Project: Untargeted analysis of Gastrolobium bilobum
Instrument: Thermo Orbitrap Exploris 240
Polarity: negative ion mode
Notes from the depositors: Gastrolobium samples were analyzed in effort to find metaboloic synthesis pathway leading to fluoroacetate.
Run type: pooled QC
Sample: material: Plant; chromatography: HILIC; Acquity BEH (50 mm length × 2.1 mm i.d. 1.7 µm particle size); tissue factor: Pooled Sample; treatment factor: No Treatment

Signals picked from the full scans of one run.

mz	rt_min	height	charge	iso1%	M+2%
202.079	2.37	2.7e6	1	17	-
192.929	2.37	1.3e6	1	3	41
146.923	2.37	9.2e5	1	2	36
132.868	2.38	1.1e6	-	-	-
91.004	2.39	3.6e7	-	-	-
132.868	2.39	1.3e6	-	-	-
112.986	2.40	2.7e6	-	-	-
91.004	2.41	3.6e7	1	2	-
132.868	2.41	1.4e6	-	-	-
134.865	2.42	1.1e6	-	-	-
91.004	2.43	3.6e7	-	-	-
91.004	2.45	3.6e7	1	2	-
202.079	2.46	3.0e6	-	-	-
112.986	2.46	2.9e6	-	-	-
333.059	2.46	1.8e6	1	10	3
92.007	2.47	9.0e5	-	-	-
272.959	2.48	1.1e6	1	28	27
132.868	2.48	8.9e5	-	-	-
158.979	2.48	1.8e6	1	12	16
304.909	2.48	6.2e5	1	21	17
194.927	2.50	8.6e7	-	-	-
91.004	2.50	4.0e7	1	2	1
96.960	2.50	2.2e7	-	-	-
196.923	2.50	8.2e6	-	-	-
202.079	2.50	3.4e6	1	16	-
195.927	2.50	1.4e6	-	-	-
196.931	2.50	1.4e6	-	-	-
132.868	2.50	1.3e6	-	-	-
98.956	2.50	9.4e5	-	-	-
230.982	2.50	5.8e5	-	-	-
231.932	2.50	2.8e6	-	-	-
191.020	2.50	7.5e5	-	-	-
133.014	2.51	1.3e6	1	6	-
245.984	2.51	9.0e5	-	-	-
61.988	2.51	2.0e6	-	-	-
112.986	2.52	2.4e6	-	-	-
91.004	2.53	3.6e7	-	-	-
91.004	2.54	3.6e7	-	-	-
112.986	2.54	2.6e6	-	-	-
202.079	2.55	2.9e6	1	16	-
61.988	2.55	1.1e6	-	-	-
91.004	2.56	3.8e7	1	2	-
146.939	2.58	7.6e5	1	4	-
180.900	2.60	7.5e5	-	-	-
146.939	2.61	7.1e5	-	-	-
91.004	2.61	3.8e7	1	2	-
132.868	2.61	1.0e6	-	-	-
112.986	2.62	2.5e6	-	-	-
91.004	2.62	3.7e7	-	-	-
132.868	2.64	9.5e5	-	-	-
91.004	2.64	3.5e7	-	-	-
61.988	2.65	7.2e5	-	-	-
91.004	2.67	3.6e7	-	-	-
174.956	2.67	3.0e6	-	-	-
146.939	2.67	6.8e5	-	-	-
91.004	2.70	3.6e7	1	2	-
61.988	2.70	6.9e5	-	-	-
146.939	2.72	7.1e5	-	-	-
61.988	2.72	7.0e5	-	-	-
92.007	2.72	8.5e5	-	-	-
91.004	2.73	3.5e7	-	-	-
146.939	2.73	7.0e5	1	2	-
112.986	2.74	2.4e6	-	-	-
132.868	2.74	8.7e5	-	-	-
92.007	2.74	8.3e5	-	-	-
61.988	2.74	7.2e5	-	-	-
61.988	2.75	6.8e5	-	-	-
92.007	2.77	8.1e5	-	-	-
132.868	2.78	7.5e5	-	-	-
146.939	2.79	7.3e5	-	-	-
202.079	2.79	2.9e6	-	-	-
61.988	2.80	6.6e5	-	-	-
146.939	2.80	7.8e5	-	-	-
91.004	2.82	3.4e7	-	-	-
91.004	2.83	3.5e7	-	-	-
92.007	2.85	8.2e5	-	-	-
132.868	2.86	7.8e5	-	-	-
61.988	2.86	7.0e5	-	-	-
91.004	2.87	3.4e7	-	-	-
146.939	2.87	8.0e5	-	-	-
91.004	2.88	3.5e7	-	-	-
132.868	2.88	7.6e5	-	-	-
61.988	2.90	6.9e5	-	-	-
146.939	2.91	8.2e5	-	-	-
132.868	2.91	7.6e5	-	-	-
61.988	2.91	7.2e5	-	-	-
202.079	2.91	2.9e6	1	16	-
91.004	2.92	3.8e7	-	-	-
146.939	2.93	8.5e5	-	-	-
132.868	2.93	8.3e5	-	-	-
180.973	2.93	2.5e6	-	-	-
206.973	2.93	2.5e6	-	-	-
190.928	2.94	2.1e6	-	-	-
146.939	2.94	8.1e5	-	-	-
61.988	2.94	7.8e5	-	-	-
178.978	2.94	1.3e6	-	-	-
91.004	2.95	4.0e7	-	-	-
256.955	2.95	1.6e6	-	-	-
230.956	2.95	1.1e6	-	-	-
146.939	2.95	7.7e5	-	-	-
61.988	2.95	8.1e5	-	-	-
91.004	2.96	4.1e7	-	-	-
61.988	2.97	8.6e5	-	-	-
182.989	2.98	1.2e7	-	-	-
202.079	2.98	3.0e6	1	18	-
91.004	2.98	4.1e7	-	-	-
132.868	2.98	9.8e5	-	-	-
91.004	2.99	4.2e7	1	2	-
228.994	2.99	5.2e6	1	5	-
112.986	3.00	3.2e6	1	3	-
61.988	3.01	1.0e6	-	-	-
146.939	3.02	6.4e5	-	-	-
61.988	3.03	1.0e6	-	-	-
91.004	3.04	3.9e7	-	-	-
132.868	3.04	8.6e5	-	-	-
61.988	3.05	1.1e6	-	-	-
112.986	3.06	3.1e6	-	-	-
91.004	3.07	3.8e7	-	-	-
132.868	3.07	8.5e5	-	-	-
61.988	3.07	1.1e6	-	-	-
146.939	3.07	5.9e5	-	-	-
61.988	3.09	1.1e6	-	-	-
91.004	3.09	3.9e7	-	-	-
61.988	3.10	1.2e6	-	-	-
132.868	3.11	8.1e5	-	-	-
92.007	3.14	9.0e5	-	-	-
132.868	3.14	8.0e5	-	-	-
132.868	3.15	7.8e5	-	-	-
112.986	3.16	3.3e6	-	-	-
91.004	3.17	3.9e7	1	2	-
61.988	3.18	1.4e6	-	-	-
112.986	3.19	3.2e6	-	-	-
91.004	3.19	3.9e7	-	-	-
132.868	3.19	8.2e5	-	-	-
92.007	3.20	9.2e5	-	-	-
112.986	3.21	3.1e6	-	-	-
132.868	3.22	8.0e5	-	-	-
91.004	3.23	3.9e7	1	2	1
202.079	3.24	3.2e6	-	-	-
112.986	3.24	3.1e6	-	-	-
112.986	3.25	3.1e6	-	-	-
91.004	3.25	3.8e7	-	-	-
112.986	3.26	3.0e6	-	-	-
91.004	3.28	3.9e7	1	2	-
112.986	3.29	3.1e6	-	-	-
132.868	3.29	7.5e5	-	-	-
92.007	3.29	8.5e5	-	-	-
91.004	3.30	3.8e7	-	-	-
92.007	3.31	9.8e5	-	-	-
146.966	3.32	1.3e6	-	-	-
132.868	3.32	7.3e5	-	-	-
61.988	3.33	1.7e6	-	-	-
91.004	3.33	3.8e7	-	-	-
132.868	3.36	7.4e5	-	-	-
132.868	3.37	6.8e5	-	-	-
91.004	3.38	3.8e7	-	-	-
92.007	3.39	8.8e5	-	-	-
92.007	3.41	8.7e5	-	-	-
132.868	3.42	7.1e5	-	-	-
91.004	3.44	3.7e7	-	-	-
61.988	3.45	2.2e6	-	-	-
61.988	3.47	2.3e6	-	-	-
146.966	3.47	1.9e6	-	-	-
61.988	3.48	2.3e6	-	-	-
92.007	3.50	8.4e5	-	-	-
91.004	3.52	3.4e7	-	-	-
61.988	3.52	2.7e6	-	-	-
146.966	3.52	2.0e6	-	-	-
91.004	3.53	3.4e7	-	-	-
61.988	3.54	2.5e6	-	-	-
91.004	3.57	3.1e7	-	-	-
100.934	3.58	7.6e5	-	-	-
144.923	3.59	7.3e5	-	-	-
91.004	3.59	3.0e7	-	-	-
146.966	3.59	1.6e6	-	-	-
61.988	3.60	2.4e6	-	-	-
91.004	3.62	3.0e7	-	-	-
202.079	3.62	2.8e6	1	16	-
100.934	3.63	1.1e6	-	-	-
91.004	3.66	3.0e7	-	-	-
144.923	3.66	1.2e6	-	-	-
100.934	3.68	1.2e6	-	-	-
61.988	3.69	2.5e6	-	-	-
146.966	3.71	1.3e6	-	-	-
91.004	3.72	3.0e7	-	-	-
202.079	3.72	2.6e6	1	16	1
146.966	3.72	1.2e6	-	-	-
146.966	3.74	1.3e6	-	-	-
61.988	3.75	2.3e6	-	-	-
202.079	3.76	2.8e6	1	18	-
91.004	3.77	3.0e7	-	-	-
100.934	3.78	1.4e6	-	-	-
202.079	3.79	2.7e6	1	15	-
